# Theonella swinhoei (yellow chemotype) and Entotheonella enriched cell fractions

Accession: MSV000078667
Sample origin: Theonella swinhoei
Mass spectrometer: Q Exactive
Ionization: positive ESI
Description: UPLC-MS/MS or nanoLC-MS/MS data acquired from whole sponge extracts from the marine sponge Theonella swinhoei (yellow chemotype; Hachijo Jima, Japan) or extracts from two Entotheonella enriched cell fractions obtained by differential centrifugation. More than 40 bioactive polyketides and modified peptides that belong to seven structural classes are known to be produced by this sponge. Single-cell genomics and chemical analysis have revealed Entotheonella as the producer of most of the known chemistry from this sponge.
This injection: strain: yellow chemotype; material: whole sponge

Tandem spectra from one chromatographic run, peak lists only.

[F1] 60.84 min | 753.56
VS, 50-100% at m/z 175.133 227.200.
S, 15-50% at m/z 157.122 233.175.
M, 4-15% at m/z 159.138 176.136 228.204 291.217 447.292 505.334 563.375 621.418 679.457 737.502.

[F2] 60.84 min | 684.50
VS, 50-100% at m/z 149.023 175.133 233.175 261.257 363.289.
S, 15-50% at m/z 157.122 165.164 177.164 179.180 205.195 285.010 299.062 359.028 651.534.

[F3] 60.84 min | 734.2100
VS, 50-100% at m/z 175.133 184.073.
S, 15-50% at m/z 157.122 174.992 227.200 233.175.
M, 4-15% at m/z 159.138 167.034 176.136 251.000 255.232 291.217 341.305 605.374.

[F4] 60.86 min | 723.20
VS, 50-100% at m/z 175.133.
S, 15-50% at m/z 157.122 184.074 233.175 309.279 495.266.
M, 4-15% at m/z 159.138 176.136 199.170 227.201 309.227 453.219 563.376 621.417.

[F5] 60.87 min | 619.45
VS, 50-100% at m/z 175.133.
S, 15-50% at m/z 131.086 145.101 157.122 159.117 173.133 187.149 201.164 227.201 233.174 267.211.
M, 4-15% at m/z 133.101 149.023 383.085.

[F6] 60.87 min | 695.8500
VS, 50-100% at m/z 175.133 225.043 285.009 299.062.
S, 15-50% at m/z 149.023 157.122 223.064 233.175 300.062 301.059 311.294 355.070 356.071 359.028.

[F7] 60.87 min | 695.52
VS, 50-100% at m/z 175.133 225.043 233.175 285.009 299.062.
S, 15-50% at m/z 149.023 157.122 223.064 226.043 300.062 311.294 355.070 356.070 359.028.

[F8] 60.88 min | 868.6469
VS, 50-100% at m/z 175.133.
S, 15-50% at m/z 149.023 157.122 227.201 233.175 255.232 866.758.
M, 4-15% at m/z 133.086 159.138 168.078 176.136 184.074 299.061 621.419.

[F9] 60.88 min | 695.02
VS, 50-100% at m/z 149.023 175.133 225.043 233.175 285.009 299.062.
S, 15-50% at m/z 157.122 223.064 226.043 300.062 311.294 355.070 356.071 359.028.

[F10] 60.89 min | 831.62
VS, 50-100% at m/z 175.133 299.061 355.070 359.028 413.266.
S, 15-50% at m/z 225.043 233.174 239.095 285.009 300.062 301.141 344.976 356.070.
M, 4-15% at m/z 360.029.

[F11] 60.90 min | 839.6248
VS, 50-100% at m/z 117.091 175.133.
S, 15-50% at m/z 149.023 157.122 184.073 227.200 233.174.
M, 4-15% at m/z 116.079 118.095 133.086 159.138 176.136 307.263 737.503.

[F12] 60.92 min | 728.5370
VS, 50-100% at m/z 175.133.
S, 15-50% at m/z 157.122 167.034 233.175.
M, 4-15% at m/z 159.138 176.136 184.073 291.216 340.357 447.293 505.335 563.377 621.418 679.462.

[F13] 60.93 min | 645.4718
VS, 50-100% at m/z 175.133.
S, 15-50% at m/z 149.024 157.122 233.174 313.274 389.388 621.417 643.657.
M, 4-15% at m/z 227.200 361.273 389.253 447.292 505.333 642.658.

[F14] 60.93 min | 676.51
VS, 50-100% at m/z 175.133.
S, 15-50% at m/z 157.122 233.175 299.061.
M, 4-15% at m/z 149.023 176.136 225.043 285.010 291.216 309.227 355.070 359.028 447.290 563.378.

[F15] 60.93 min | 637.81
VS, 50-100% at m/z 175.133 343.055 399.118 525.259.
S, 15-50% at m/z 149.023 157.122 233.175 400.119 447.293 469.197 505.333 526.262 563.377.
M, 4-15% at m/z 621.416.

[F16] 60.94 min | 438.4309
VS, 50-100% at m/z 57.071 67.055 69.071 71.086 81.071 83.086 95.086 97.102 109.102 121.101 133.101.
S, 15-50% at m/z 119.086 135.117 161.132.

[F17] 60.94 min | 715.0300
VS, 50-100% at m/z 175.133 233.175.
S, 15-50% at m/z 149.023 157.122 225.043 227.200 283.263 299.061 309.278.
M, 4-15% at m/z 159.138 162.022 176.136 285.009 291.216.

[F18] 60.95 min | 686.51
VS, 50-100% at m/z 149.023 175.133 261.257 363.289.
S, 15-50% at m/z 151.148 157.122 165.164 179.179 205.195 233.174 299.062 359.028 364.292 651.532.

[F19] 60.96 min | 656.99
VS, 50-100% at m/z 175.133.
S, 15-50% at m/z 157.122 227.200 233.174.
M, 4-15% at m/z 159.138 173.117 176.136 251.185 291.217 309.228 367.269 505.336 563.376 621.418.

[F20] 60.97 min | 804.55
VS, 50-100% at m/z 413.266.
S, 15-50% at m/z 301.141 414.269.
M, 4-15% at m/z 175.133 184.073 189.016 302.144 415.273.
W, 0-4% at m/z 171.005 233.175.

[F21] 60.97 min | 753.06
VS, 50-100% at m/z 175.133 227.201.
S, 15-50% at m/z 157.122 233.175.
M, 4-15% at m/z 159.138 176.136 184.073 228.204 291.215 299.062 309.228 367.268 447.291 511.455.

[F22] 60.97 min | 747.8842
VS, 50-100% at m/z 184.073.
S, 15-50% at m/z 175.133.
M, 4-15% at m/z 157.122 185.077 233.175 510.452.
W, 0-4% at m/z 159.138 176.136 227.200 291.214 413.266 549.311 605.549 679.457.

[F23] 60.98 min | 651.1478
VS, 50-100% at m/z 175.133.
S, 15-50% at m/z 157.122 233.175 343.055 469.196.
M, 4-15% at m/z 149.023 159.138 176.136 227.201 234.178 261.258 291.217 363.289 470.199.

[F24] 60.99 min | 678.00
VS, 50-100% at m/z 511.243.
S, 15-50% at m/z 175.133 233.175 455.180 495.266 512.246 551.329.
M, 4-15% at m/z 149.023 157.122 285.009 299.061 399.118 439.203 456.183.

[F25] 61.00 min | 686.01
VS, 50-100% at m/z 149.023 175.133 261.258 363.289.
S, 15-50% at m/z 157.122 165.164 205.195 225.043 233.175 285.009 299.061 359.028 364.292 651.534.

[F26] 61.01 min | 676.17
VS, 50-100% at m/z 175.133.
S, 15-50% at m/z 149.023 157.122 233.174.
M, 4-15% at m/z 159.138 176.136 225.043 227.200 285.010 291.217 299.061 563.375 565.291 621.417.

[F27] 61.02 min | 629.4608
VS, 50-100% at m/z 175.133 227.200.
S, 15-50% at m/z 233.174 413.266.
M, 4-15% at m/z 176.136 228.204 291.216 301.141 367.268 389.250 447.290 505.334 563.374 621.416.

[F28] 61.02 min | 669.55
VS, 50-100% at m/z 261.258 363.289.
S, 15-50% at m/z 151.148 157.122 165.164 175.133 179.179 191.179 205.195 233.175 285.009 359.028 364.292 651.534.

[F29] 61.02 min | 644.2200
VS, 50-100% at m/z 175.133.
S, 15-50% at m/z 157.122 233.175 313.274 642.654.
M, 4-15% at m/z 149.023 159.138 173.133 176.136 389.389 413.265 447.293 505.334 563.377.

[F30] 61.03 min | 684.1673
VS, 50-100% at m/z 175.133 261.258 363.289.
S, 15-50% at m/z 149.023 151.148 157.122 165.164 205.195 233.175 285.009 299.061 355.070 359.028 651.535.
